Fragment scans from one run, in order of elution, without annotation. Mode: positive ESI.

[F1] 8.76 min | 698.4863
MZ | I
158.9632 | 28
226.9501 | 33
311.2849 | 18
417.2211 | 33
630.4821 | 15
669.9673 | 17
684.6754 | 22
696.7172 | 16
696.8075 | 18
698.4857 | 1000

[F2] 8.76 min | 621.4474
MZ | I
111.0755 | 97
158.9618 | 102
211.0937 | 117
335.0672 | 95
361.2397 | 243
362.2432 | 181
363.2177 | 117
618.4624 | 172
619.4520 | 521
621.4472 | 1000

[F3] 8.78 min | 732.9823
MZ | I
226.9533 | 304
349.7317 | 95
698.4879 | 1000
698.9877 | 854
699.4844 | 441
699.9932 | 113
700.4900 | 126
700.9918 | 200
729.5334 | 236
730.5337 | 234

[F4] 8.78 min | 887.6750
MZ | I
158.9634 | 186
545.4193 | 151
602.3436 | 166
629.4012 | 196
631.4141 | 143
632.4244 | 186
633.4157 | 145
884.6921 | 168
885.6212 | 231
887.6785 | 1000

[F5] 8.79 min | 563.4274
MZ | I
151.9700 | 123
226.9491 | 260
279.1512 | 118
294.9494 | 147
295.1987 | 137
303.2129 | 127
506.3796 | 113
532.9271 | 127
561.4048 | 248
563.4268 | 1000

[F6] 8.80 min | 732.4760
MZ | I
158.9621 | 64
226.9518 | 102
445.2788 | 94
698.4848 | 892
698.9839 | 1000
699.4882 | 423
699.9861 | 79
729.5206 | 229
729.9837 | 84
730.5272 | 195

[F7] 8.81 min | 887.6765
MZ | I
226.9516 | 193
319.1873 | 139
629.4016 | 171
631.4036 | 166
632.4001 | 144
748.0274 | 152
883.6434 | 149
884.5981 | 169
885.6248 | 394
887.6780 | 1000

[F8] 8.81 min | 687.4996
MZ | I
214.1518 | 252
251.1226 | 223
377.2245 | 254
401.2332 | 357
402.2285 | 313
684.4700 | 372
684.4778 | 223
685.4321 | 733
685.4999 | 932
687.5016 | 1000

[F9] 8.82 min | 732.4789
MZ | I
158.9652 | 61
226.9525 | 132
698.4871 | 1000
698.9842 | 762
699.4808 | 342
699.9903 | 93
700.4795 | 65
706.4783 | 69
729.5186 | 97
730.5208 | 98

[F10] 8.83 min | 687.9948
MZ | I
117.0890 | 346
173.1510 | 681
214.1532 | 271
261.1175 | 261
429.2626 | 304
619.4604 | 301
685.4319 | 918
685.4855 | 638
685.6808 | 286
686.4823 | 1000

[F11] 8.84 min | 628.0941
MZ | I
77.0252 | 103
317.1636 | 101
343.1882 | 148
345.1968 | 275
347.2206 | 125
474.8632 | 101
623.0903 | 103
625.6168 | 107
626.1690 | 105
628.0952 | 1000

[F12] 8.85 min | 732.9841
MZ | I
158.9628 | 94
226.9516 | 127
362.9210 | 61
698.4843 | 1000
698.5737 | 89
698.9860 | 728
699.4850 | 309
699.9870 | 138
729.5245 | 85
730.5303 | 197

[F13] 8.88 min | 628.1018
MZ | I
212.0976 | 318
226.9505 | 209
319.1844 | 238
345.2021 | 359
347.2220 | 257
397.3694 | 299
624.4609 | 321
625.4701 | 333
626.4755 | 200
628.0985 | 1000

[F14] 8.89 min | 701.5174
MZ | I
226.9517 | 67
417.2236 | 45
698.4868 | 1000
698.9907 | 723
699.4912 | 454
699.9906 | 148

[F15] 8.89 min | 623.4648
MZ | I
158.9638 | 94
159.1147 | 99
211.0940 | 1000
212.1011 | 131
226.9524 | 93
343.2268 | 99
395.3672 | 124
620.4534 | 76
621.4536 | 82
623.4651 | 517

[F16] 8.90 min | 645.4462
MZ | I
186.1617 | 188
233.0759 | 1000
333.1681 | 364
361.2356 | 190
363.2114 | 196
363.2417 | 160
387.2165 | 179
389.2259 | 386
643.4384 | 207
643.4819 | 283

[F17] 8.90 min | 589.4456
MZ | I
128.1050 | 106
139.0750 | 112
236.0483 | 110
292.1899 | 108
301.1786 | 181
305.1716 | 1000
473.2980 | 117
587.4315 | 163
587.5622 | 178
589.4393 | 579

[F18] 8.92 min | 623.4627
MZ | I
145.1006 | 203
159.1180 | 179
177.0508 | 196
211.0931 | 1000
212.0958 | 351
226.9571 | 183
329.2022 | 205
395.3654 | 475
621.5278 | 177
623.4679 | 656

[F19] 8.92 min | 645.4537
MZ | I
159.1166 | 412
233.0757 | 1000
265.9617 | 337
333.1649 | 337
334.2232 | 317
335.1810 | 342
364.2130 | 342
389.2325 | 774
390.2350 | 392
643.6047 | 402

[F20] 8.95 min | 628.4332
MZ | I
94.0049 | 118
343.1880 | 210
345.2133 | 246
417.3957 | 116
557.1450 | 116
563.4050 | 137
624.6371 | 149
625.3997 | 116
626.4471 | 153
628.4368 | 1000

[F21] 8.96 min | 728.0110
MZ | I
262.2558 | 240
263.2506 | 156
417.2205 | 173
593.4470 | 171
686.4287 | 182
724.0359 | 179
724.5792 | 181
725.4869 | 294
726.4938 | 406
728.0021 | 1000

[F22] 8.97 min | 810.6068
MZ | I
129.9856 | 421
158.9635 | 212
226.9509 | 379
265.9613 | 165
362.9229 | 197
485.2973 | 244
515.3221 | 174
807.5217 | 259
807.5803 | 200
810.6056 | 1000

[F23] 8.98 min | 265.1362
MZ | I
171.1971 | 319
194.1015 | 312
198.9884 | 299
219.1552 | 312
231.8412 | 306
239.0146 | 333
247.1338 | 361
249.1442 | 1000
263.1284 | 569
263.1522 | 653

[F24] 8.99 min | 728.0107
MZ | I
226.9512 | 64
362.9176 | 59
443.2610 | 50
476.3265 | 52
685.4451 | 115
686.4368 | 84
706.4871 | 117
725.5238 | 71
726.4944 | 158
728.0110 | 1000

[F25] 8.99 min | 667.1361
MZ | I
158.9657 | 289
226.9521 | 773
362.9297 | 244
365.1351 | 258
385.1926 | 238
385.2316 | 202
411.2595 | 289
665.4902 | 272
665.5793 | 171
667.1285 | 1000

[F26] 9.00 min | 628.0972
MZ | I
158.9612 | 178
197.9781 | 208
315.1636 | 164
317.1674 | 157
341.3687 | 145
345.1994 | 410
361.2362 | 152
373.2253 | 152
609.7441 | 148
628.0976 | 1000

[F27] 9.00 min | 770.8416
MZ | I
226.9515 | 1000
362.9257 | 351
430.9180 | 570
487.2798 | 347
514.3085 | 199
729.0052 | 167
767.5383 | 259
767.5845 | 240
768.5531 | 206
769.1945 | 199

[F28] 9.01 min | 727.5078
MZ | I
365.1344 | 26
417.2234 | 25
445.2620 | 25
685.4383 | 38
706.8163 | 27
707.1622 | 39
724.5496 | 30
725.5198 | 25
725.5681 | 47
727.5087 | 1000

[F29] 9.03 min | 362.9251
MZ | I
84.1133 | 271
90.9785 | 243
158.9616 | 1000
211.0998 | 271
226.9514 | 674
234.1392 | 260
244.1084 | 249
278.1739 | 282
322.1915 | 254
361.1460 | 370

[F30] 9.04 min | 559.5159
MZ | I
233.1090 | 126
291.1908 | 184
383.8191 | 119
389.3121 | 114
488.1637 | 119
490.4422 | 116
519.1533 | 128
557.4191 | 114
557.5103 | 104
559.5169 | 1000

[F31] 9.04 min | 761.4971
MZ | I
265.9671 | 203
421.2267 | 267
727.5049 | 1000
728.0070 | 969
728.5012 | 520
729.0256 | 365
757.5269 | 213
758.5390 | 219
758.5837 | 267
759.5469 | 616

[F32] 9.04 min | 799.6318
MZ | I
129.9857 | 123
158.9667 | 143
226.9526 | 157
456.1933 | 107
517.2657 | 107
545.3315 | 165
660.4582 | 122
727.9982 | 157
728.9972 | 113
799.6207 | 1000

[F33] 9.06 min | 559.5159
MZ | I
158.9677 | 104
204.1608 | 110
217.0852 | 125
223.1269 | 91
226.9529 | 104
243.0996 | 87
261.1477 | 91
347.2245 | 95
556.4089 | 89
559.5149 | 1000

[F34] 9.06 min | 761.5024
MZ | I
226.9471 | 182
265.9626 | 128
727.5050 | 1000
728.0120 | 759
728.5059 | 448
729.0139 | 251
729.5126 | 174
757.5275 | 125
759.0389 | 119
759.5458 | 278

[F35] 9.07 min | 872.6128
MZ | I
226.9545 | 383
265.9616 | 408
362.9255 | 374
363.9333 | 199
401.9347 | 207
430.9106 | 278
559.5166 | 220
869.6368 | 321
870.6368 | 312
872.6223 | 1000

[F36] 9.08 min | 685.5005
MZ | I
129.9840 | 69
158.9626 | 72
226.9525 | 72
377.2395 | 136
401.2292 | 1000
402.2333 | 373
403.2322 | 74
429.2660 | 76
683.5530 | 76
685.4998 | 340

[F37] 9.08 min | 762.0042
MZ | I
226.9517 | 176
366.1358 | 71
706.4879 | 80
727.5068 | 1000
728.0096 | 725
728.5143 | 287
729.0122 | 130
739.4861 | 88
758.5720 | 131
759.5549 | 216

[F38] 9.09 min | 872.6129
MZ | I
226.9538 | 427
243.9406 | 156
265.9693 | 292
362.9256 | 249
430.9098 | 154
447.9066 | 188
868.6230 | 178
869.6567 | 319
870.6216 | 160
872.6118 | 1000

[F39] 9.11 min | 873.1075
MZ | I
226.9494 | 268
265.9632 | 199
430.9113 | 199
469.9220 | 197
869.5930 | 339
869.6108 | 242
869.6321 | 209
870.6167 | 252
870.6581 | 191
873.1107 | 1000

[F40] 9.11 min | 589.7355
MZ | I
226.9591 | 272
271.2162 | 192
275.2097 | 203
315.0848 | 192
327.3332 | 203
333.2215 | 383
553.3992 | 207
584.1459 | 203
587.4531 | 207
589.7371 | 1000

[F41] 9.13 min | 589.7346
MZ | I
123.0445 | 162
125.9376 | 145
226.9526 | 148
233.1575 | 154
252.8875 | 145
261.1407 | 194
557.4213 | 182
587.4534 | 177
587.4751 | 276
589.7347 | 1000

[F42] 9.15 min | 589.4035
MZ | I
132.9921 | 214
158.9668 | 187
160.8956 | 170
293.1769 | 170
337.1245 | 190
349.1990 | 180
421.2977 | 194
587.3304 | 173
587.4364 | 265
589.4082 | 1000

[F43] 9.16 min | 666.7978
MZ | I
226.9538 | 387
283.2603 | 280
362.9301 | 224
383.2221 | 275
430.9138 | 231
595.4744 | 263
663.4638 | 265
663.5027 | 248
664.4781 | 465
666.7993 | 1000

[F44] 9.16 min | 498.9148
MZ | I
90.9823 | 107
158.9653 | 425
226.9546 | 1000
236.9967 | 113
266.1428 | 122
362.9312 | 158
412.1966 | 104
467.8119 | 127
495.8446 | 133
497.3051 | 104

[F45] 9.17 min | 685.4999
MZ | I
255.9456 | 58
347.2161 | 76
361.2333 | 72
362.9339 | 61
399.2120 | 85
401.2300 | 1000
402.2324 | 255
666.7814 | 60
667.1208 | 73
685.5024 | 392

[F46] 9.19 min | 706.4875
MZ | I
158.9650 | 297
226.9493 | 575
362.9346 | 248
365.1350 | 758
366.1378 | 200
401.2330 | 185
430.9195 | 221
703.5054 | 416
704.5140 | 191
706.4849 | 1000

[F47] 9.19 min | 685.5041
MZ | I
166.9498 | 58
226.9539 | 98
361.2329 | 92
401.2314 | 1000
402.2329 | 448
429.2565 | 55
431.2796 | 90
466.3641 | 49
667.1453 | 60
685.5022 | 458

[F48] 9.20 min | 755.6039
MZ | I
158.9611 | 155
226.9553 | 232
265.9628 | 122
401.2369 | 120
655.4581 | 120
685.4716 | 127
710.3823 | 120
727.4980 | 135
753.5927 | 152
755.6047 | 1000

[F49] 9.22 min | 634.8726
MZ | I
129.9882 | 149
158.9635 | 277
226.9531 | 1000
294.9399 | 177
325.8113 | 117
362.9244 | 215
377.2610 | 88
430.9140 | 104
590.0804 | 139
631.9930 | 88

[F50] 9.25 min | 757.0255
MZ | I
213.1674 | 107
226.9518 | 469
265.9603 | 165
362.9270 | 136
488.8751 | 128
686.5483 | 105
728.0096 | 111
740.4891 | 144
754.5527 | 121
757.0300 | 1000

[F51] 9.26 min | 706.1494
MZ | I
226.9506 | 954
265.9601 | 320
362.9235 | 467
365.1371 | 710
430.9158 | 459
669.9584 | 231
703.4996 | 328
703.5402 | 295
704.5155 | 259
706.1426 | 1000

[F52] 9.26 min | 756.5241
MZ | I
226.9504 | 177
265.9642 | 124
430.9036 | 250
485.2816 | 106
712.3745 | 91
753.5662 | 201
753.7399 | 90
754.1367 | 111
754.5162 | 86
756.5204 | 1000

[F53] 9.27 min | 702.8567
MZ | I
129.9948 | 109
158.9632 | 389
159.9657 | 130
226.9508 | 1000
227.9665 | 128
347.2089 | 237
362.9148 | 169
365.1331 | 228
635.4868 | 128
700.5149 | 124

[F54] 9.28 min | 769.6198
MZ | I
158.9583 | 239
226.9494 | 1000
362.9220 | 511
430.9132 | 480
566.8826 | 202
766.5753 | 207
767.5356 | 387
767.5489 | 198
767.5689 | 317
769.6125 | 776

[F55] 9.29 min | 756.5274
MZ | I
107.9746 | 31
158.9608 | 59
226.9589 | 37
362.9319 | 39
365.1328 | 46
473.2841 | 37
686.4235 | 32
721.9761 | 31
753.5711 | 55
756.5264 | 1000

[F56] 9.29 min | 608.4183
MZ | I
129.9866 | 121
158.9660 | 143
197.9767 | 104
265.9601 | 268
267.1499 | 102
312.2922 | 112
337.1302 | 102
605.4070 | 136
605.4645 | 110
608.4185 | 1000

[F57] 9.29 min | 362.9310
MZ | I
158.9627 | 665
159.9705 | 367
160.0283 | 285
183.0971 | 279
184.8853 | 279
226.9506 | 1000
243.1016 | 513
244.1042 | 304
293.1693 | 291
344.1952 | 285

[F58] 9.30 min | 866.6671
MZ | I
157.0040 | 177
165.1525 | 180
226.9493 | 578
251.1194 | 171
345.2145 | 171
436.2833 | 204
585.3375 | 225
614.4078 | 183
615.4136 | 210
866.6580 | 1000

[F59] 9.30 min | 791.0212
MZ | I
226.9489 | 420
294.9282 | 240
362.9211 | 375
756.5294 | 722
757.0323 | 1000
757.5331 | 470
758.0486 | 284
787.5698 | 252
788.5762 | 571
789.0720 | 281

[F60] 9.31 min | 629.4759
MZ | I
306.1254 | 100
315.1569 | 130
317.1732 | 1000
318.1756 | 350
319.1736 | 110
345.2062 | 174
347.2141 | 334
375.2436 | 103
627.4687 | 130
629.4824 | 523

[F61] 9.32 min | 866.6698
MZ | I
158.9636 | 353
226.9489 | 459
265.9596 | 169
614.4199 | 243
719.0378 | 175
761.5704 | 257
831.1028 | 213
844.8831 | 169
863.6135 | 254
866.6607 | 1000

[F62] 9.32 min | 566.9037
MZ | I
63.8950 | 102
156.9349 | 104
158.9652 | 681
226.9512 | 1000
227.9525 | 167
228.9543 | 108
294.9391 | 169
337.1278 | 114
362.9266 | 233
565.3976 | 116

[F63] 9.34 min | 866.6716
MZ | I
226.9509 | 487
265.9629 | 279
401.9414 | 194
430.9243 | 408
801.5705 | 194
816.8603 | 249
831.6068 | 185
863.5831 | 179
863.6297 | 194
866.6707 | 1000

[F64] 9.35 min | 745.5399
MZ | I
158.9674 | 235
173.1560 | 382
214.1580 | 249
226.9553 | 496
265.9652 | 402
388.7873 | 194
401.9251 | 197
742.4995 | 274
742.5520 | 233
743.5439 | 1000

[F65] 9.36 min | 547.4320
MZ | I
142.9518 | 104
151.9697 | 113
193.0859 | 109
205.0419 | 102
263.1635 | 1000
264.1639 | 145
298.3478 | 109
305.9679 | 113
323.1558 | 102
547.4354 | 179

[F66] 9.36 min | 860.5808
MZ | I
129.9839 | 215
226.9502 | 213
498.9041 | 152
792.5863 | 1000
792.7357 | 161
793.5979 | 677
794.6119 | 336
857.6635 | 466
858.5855 | 139
858.6700 | 382

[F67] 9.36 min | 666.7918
MZ | I
226.9507 | 936
283.2649 | 235
294.9305 | 193
337.1085 | 209
362.9377 | 348
385.2341 | 283
647.4558 | 167
647.7913 | 196
664.4822 | 273
666.7912 | 1000

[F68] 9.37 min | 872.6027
MZ | I
226.9519 | 94
265.9637 | 118
362.9226 | 84
401.9367 | 69
430.9144 | 109
869.6374 | 109
869.7000 | 88
870.6014 | 77
870.6439 | 154
872.6111 | 1000

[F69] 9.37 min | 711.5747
MZ | I
226.9527 | 286
265.9605 | 261
365.1336 | 189
367.1374 | 113
429.2532 | 117
431.2624 | 146
632.4504 | 121
708.4993 | 167
708.8236 | 115
711.5692 | 1000

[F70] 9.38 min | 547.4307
MZ | I
58.0243 | 99
105.0743 | 124
113.0557 | 115
135.1159 | 129
243.0604 | 122
255.0409 | 106
258.9651 | 129
263.1588 | 1000
264.1630 | 167
461.3187 | 102

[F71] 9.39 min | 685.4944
MZ | I
158.9664 | 106
226.9501 | 145
373.1992 | 84
399.2097 | 102
401.2259 | 1000
402.2313 | 273
403.2301 | 150
667.4551 | 84
683.5085 | 120
685.5008 | 347

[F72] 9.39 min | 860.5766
MZ | I
129.9864 | 278
226.9496 | 223
265.9565 | 198
335.1819 | 198
401.9305 | 203
792.5892 | 1000
793.5927 | 940
831.0808 | 208
857.6611 | 630
858.6411 | 245

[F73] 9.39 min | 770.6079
MZ | I
158.9643 | 471
226.9494 | 1000
263.2462 | 227
265.9665 | 215
327.1882 | 235
365.1388 | 395
485.2795 | 337
515.2930 | 209
767.5222 | 198
770.6160 | 567

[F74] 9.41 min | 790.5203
MZ | I
362.9229 | 106
566.8895 | 98
756.3148 | 89
756.5260 | 1000
757.0260 | 721
757.0987 | 106
757.5325 | 256
758.0278 | 218
787.5764 | 162
788.5804 | 157

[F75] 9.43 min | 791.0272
MZ | I
129.9855 | 112
226.9548 | 116
362.9232 | 127
430.9108 | 159
756.5312 | 1000
757.0328 | 813
757.5338 | 416
758.0399 | 316
758.5417 | 116
788.5753 | 159

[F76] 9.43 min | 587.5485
MZ | I
217.0858 | 132
226.9527 | 232
230.9353 | 107
317.1731 | 102
333.2089 | 214
336.9316 | 125
585.3283 | 141
585.4543 | 102
585.5159 | 100
587.5517 | 1000

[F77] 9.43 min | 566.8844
MZ | I
79.8985 | 74
115.9315 | 70
158.9669 | 277
226.9528 | 1000
282.2785 | 101
294.9388 | 70
299.3037 | 83
362.9282 | 195
430.9156 | 127
535.3329 | 73

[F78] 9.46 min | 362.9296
MZ | I
117.8509 | 137
131.0042 | 125
152.0509 | 149
158.9655 | 1000
163.0718 | 152
226.9508 | 488
243.0970 | 128
361.1924 | 137
361.2007 | 155
361.2398 | 185

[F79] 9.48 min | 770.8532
MZ | I
158.9629 | 209
158.9829 | 124
226.9527 | 1000
294.9400 | 226
362.9273 | 535
430.9099 | 288
498.9008 | 152
566.8878 | 150
572.5301 | 119
752.5928 | 157

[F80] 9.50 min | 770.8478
MZ | I
158.9667 | 109
226.9507 | 1000
294.9383 | 91
362.9264 | 535
430.9139 | 351
498.9055 | 193
566.9206 | 189
590.5651 | 125
752.6004 | 140
767.5717 | 86

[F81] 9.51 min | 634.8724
MZ | I
90.9800 | 104
140.9527 | 93
158.9639 | 444
226.0832 | 98
226.9516 | 1000
291.9012 | 116
309.2786 | 102
347.2120 | 145
589.4133 | 106
613.3900 | 106

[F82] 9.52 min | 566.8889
MZ | I
90.9763 | 118
158.9635 | 553
159.9637 | 232
226.9510 | 1000
226.9811 | 122
227.9579 | 114
299.3239 | 96
310.3096 | 132
367.1716 | 92
565.1069 | 104

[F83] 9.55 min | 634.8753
MZ | I
62.9573 | 116
92.9858 | 99
158.9633 | 677
176.9769 | 94
197.0771 | 94
226.9504 | 1000
228.9501 | 113
325.2005 | 103
337.0950 | 94
632.4916 | 94

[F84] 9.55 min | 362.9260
MZ | I
117.9263 | 195
158.9642 | 1000
226.9504 | 780
249.1542 | 187
265.1729 | 183
311.9379 | 203
355.7910 | 203
360.2034 | 207
361.1757 | 212
361.2317 | 257

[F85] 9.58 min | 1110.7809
MZ | I
158.9635 | 137
226.9507 | 1000
265.9601 | 153
294.9347 | 260
362.9233 | 424
430.9072 | 611
498.8936 | 187
566.8890 | 276
634.8652 | 187
702.8527 | 166

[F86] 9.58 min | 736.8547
MZ | I
129.9814 | 125
158.9622 | 316
226.9491 | 1000
265.9570 | 132
294.9403 | 163
362.9284 | 256
430.9128 | 268
498.9305 | 179
566.8918 | 223
733.4214 | 120

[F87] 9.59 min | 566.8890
MZ | I
90.9791 | 88
158.9644 | 954
159.9632 | 105
221.1676 | 79
226.9508 | 1000
227.0274 | 80
227.0557 | 88
227.9554 | 254
301.2217 | 144
362.9242 | 126

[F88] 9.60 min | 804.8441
MZ | I
226.9510 | 1000
265.9638 | 120
294.9406 | 113
362.9275 | 492
430.9098 | 253
431.9183 | 126
498.8981 | 183
566.8795 | 140
634.8824 | 166
702.8552 | 158

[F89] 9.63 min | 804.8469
MZ | I
158.9639 | 237
226.9515 | 1000
294.9395 | 205
362.9275 | 512
430.9167 | 720
498.8986 | 344
566.8920 | 270
634.8769 | 156
702.8627 | 232
770.8339 | 103

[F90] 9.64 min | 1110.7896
MZ | I
226.9519 | 1000
430.9158 | 642
498.9036 | 280
566.8861 | 349
634.8717 | 356
702.8619 | 459
770.8540 | 287
838.8396 | 289
906.8226 | 305
974.8168 | 233

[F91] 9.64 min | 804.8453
MZ | I
158.9637 | 189
226.9509 | 1000
294.9367 | 112
362.9275 | 623
430.9139 | 520
498.9044 | 254
566.8924 | 254
634.8736 | 191
702.8631 | 294
770.8535 | 123

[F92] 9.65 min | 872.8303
MZ | I
158.9625 | 122
226.9503 | 1000
362.9273 | 300
430.9152 | 387
498.9009 | 176
566.8848 | 244
634.8807 | 127
702.8634 | 165
770.8552 | 112
838.8339 | 113

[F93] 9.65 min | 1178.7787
MZ | I
158.9606 | 330
226.9500 | 1000
362.9247 | 393
430.9141 | 604
498.9058 | 404
566.8943 | 461
770.8433 | 420
906.8223 | 330
1042.7979 | 354
1110.7894 | 327

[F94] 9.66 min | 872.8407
MZ | I
158.9644 | 352
226.9512 | 1000
265.9664 | 215
362.9270 | 195
430.9103 | 707
498.9002 | 326
612.4686 | 205
770.8671 | 215
836.9950 | 202
869.6347 | 212

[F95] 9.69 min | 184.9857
MZ | I
96.9389 | 320
97.9655 | 292
98.9600 | 1000
114.9697 | 201
116.9727 | 419
118.9694 | 201
126.9666 | 387
130.9512 | 197
132.9413 | 187
170.1013 | 194

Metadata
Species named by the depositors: Homo sapiens
Mass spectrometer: maXis
Study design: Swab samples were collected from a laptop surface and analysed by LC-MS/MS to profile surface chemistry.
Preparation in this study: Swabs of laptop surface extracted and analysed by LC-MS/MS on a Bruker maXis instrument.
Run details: material: laptop surface swab; setting: laptop surface
Title: laptop v3
MassIVE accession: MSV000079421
